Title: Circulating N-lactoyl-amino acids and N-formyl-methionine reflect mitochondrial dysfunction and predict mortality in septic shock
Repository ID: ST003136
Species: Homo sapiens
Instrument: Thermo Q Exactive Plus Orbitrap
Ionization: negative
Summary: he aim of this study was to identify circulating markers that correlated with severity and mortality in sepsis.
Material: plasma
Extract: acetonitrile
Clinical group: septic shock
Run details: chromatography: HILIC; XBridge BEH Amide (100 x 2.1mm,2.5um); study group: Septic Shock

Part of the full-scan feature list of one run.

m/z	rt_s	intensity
209.054	344	2.2e6
173.053	344	1.8e6
170.043	344	1.4e6
360.989	344	1.3e6
278.986	344	1.2e6
320.997	345	6.8e6
403.000	345	6.1e6
76.032	345	3.1e6
141.010	345	2.8e6
74.025	345	2.3e6
158.034	346	8.0e6
156.028	346	5.8e6
485.003	346	4.8e6
567.006	346	3.4e6
322.041	346	2.7e6
404.044	346	2.5e6
649.009	346	2.3e6
320.034	346	2.1e6
402.037	346	2.1e6
240.038	346	1.6e6
486.047	346	1.4e6
484.040	346	1.3e6
238.031	346	1.1e6
209.004	347	1.2e6
224.023	348	8.0e6
143.021	348	6.8e6
127.001	348	6.5e6
141.011	348	5.4e6
140.961	348	3.6e6
307.028	348	3.1e6
291.008	348	2.4e6
716.042	348	1.8e6
141.008	348	1.0e6
195.051	349	5.0e7
277.054	349	8.1e6
359.057	349	3.4e6
141.072	349	3.4e6
441.060	349	2.1e6
523.063	349	1.3e6
903.006	352	1.5e6
553.037	352	1.4e6
455.014	352	1.1e6
141.035	353	1.2e6
141.022	354	5.8e6
473.074	354	3.4e6
145.062	355	2.4e7
227.065	355	2.1e7
309.068	355	6.3e6
391.071	355	5.1e6
555.077	355	2.3e6
167.044	355	1.5e6
637.080	355	1.4e6
127.051	355	1.3e6
249.047	355	1.1e6
143.021	356	6.3e6
141.074	356	3.3e6
225.024	356	1.5e6
127.001	357	5.9e6
154.062	357	5.0e6
140.962	357	3.5e6
236.065	357	2.8e6
189.048	359	7.5e6
186.038	359	2.6e6
353.055	359	1.4e6
435.058	359	1.2e6
141.012	360	5.6e6
107.045	360	4.4e6
104.036	360	1.4e6
271.052	360	1.3e6
213.049	361	2.0e6
131.046	361	1.9e6
193.035	363	1.8e6
215.067	363	1.1e6
140.960	364	2.2e6
168.028	365	1.1e6
146.046	367	3.0e6
250.031	367	1.1e6
174.088	367	1.1e6
141.024	369	4.6e6
140.961	369	3.3e6
141.026	369	1.7e6
127.001	370	6.0e6
141.072	370	3.7e6
141.012	371	4.9e6
591.025	371	1.6e6
658.000	371	1.1e6
140.963	372	2.9e6
124.002	374	2.6e7
373.010	374	1.9e6
370.011	374	1.7e6
206.005	374	1.7e6
668.977	374	1.4e6
750.980	374	1.1e6
141.017	375	8.3e8
305.023	375	1.9e8
387.027	375	1.3e8
223.020	375	1.3e8
469.029	375	7.1e7
551.032	375	3.9e7
633.035	375	2.0e7
345.016	375	1.2e7
715.038	375	1.1e7
263.013	375	1.1e7
427.018	375	8.8e6
574.993	375	7.9e6
656.997	375	7.0e6
127.001	375	6.2e6
509.021	375	5.3e6
492.990	375	5.1e6
739.000	375	4.9e6
410.987	375	4.7e6
821.003	375	3.1e6
797.041	375	3.1e6
903.006	375	2.1e6
288.008	375	2.0e6
122.022	375	1.9e6
615.995	375	1.8e6
879.044	375	1.7e6
697.998	375	1.3e6
627.975	375	1.3e6
709.979	375	1.3e6
181.009	376	1.9e7
99.007	376	1.5e7
328.984	377	1.6e6
179.056	378	1.0e8
239.077	378	8.2e7
99.007	378	1.3e7
222.062	378	5.3e6
161.045	378	4.7e6
89.025	378	2.6e6
246.981	378	1.7e6
83.025	378	1.5e6
87.009	378	1.5e6
195.051	379	4.2e7
335.035	379	2.7e7
156.023	379	2.2e7
154.062	379	1.3e7
417.038	379	8.8e6
499.041	379	4.3e6
375.027	379	2.4e6
145.062	379	2.2e6
581.044	379	1.8e6
168.078	379	1.6e6
94.981	379	1.2e6
107.046	379	1.2e6
313.053	380	7.2e7
343.995	380	3.4e6
315.042	380	3.3e6
157.022	380	2.9e6
291.084	380	2.3e6
627.113	380	1.1e6
649.095	380	1.1e6
133.014	382	3.8e6
136.033	382	3.6e6
112.937	384	2.3e6
96.960	391	2.2e7
296.038	391	1.4e6
112.937	393	5.0e6
118.942	393	2.8e6
200.945	393	1.4e6
194.928	394	5.2e6
174.937	394	3.9e6
209.030	394	3.7e6
216.909	394	2.1e6
136.033	395	3.6e6
129.019	395	1.6e6
173.009	395	1.1e6
154.062	396	1.4e6
315.042	398	3.9e6
313.065	400	8.3e6
389.051	400	8.1e6
605.157	400	2.2e6
290.914	400	1.3e6
583.174	401	2.5e6
215.067	401	1.1e6
291.084	402	1.2e9
621.121	402	1.4e7
145.038	402	8.5e6
72.772	402	3.4e6
247.094	402	2.6e6
273.073	402	2.6e6
123.043	402	2.0e6
951.158	402	1.7e6
187.072	402	1.3e6
643.104	402	1.1e6
913.212	402	1.1e6
329.031	403	2.0e8
164.012	403	1.7e8
659.068	403	6.8e6
329.532	403	6.4e6
494.049	403	4.8e6
166.008	403	4.0e6
351.012	403	3.9e6
333.023	403	3.6e6
164.510	403	1.3e6
165.009	403	1.1e6
191.020	411	4.7e7
173.009	411	1.2e6
111.009	413	3.0e6
89.025	413	1.4e6
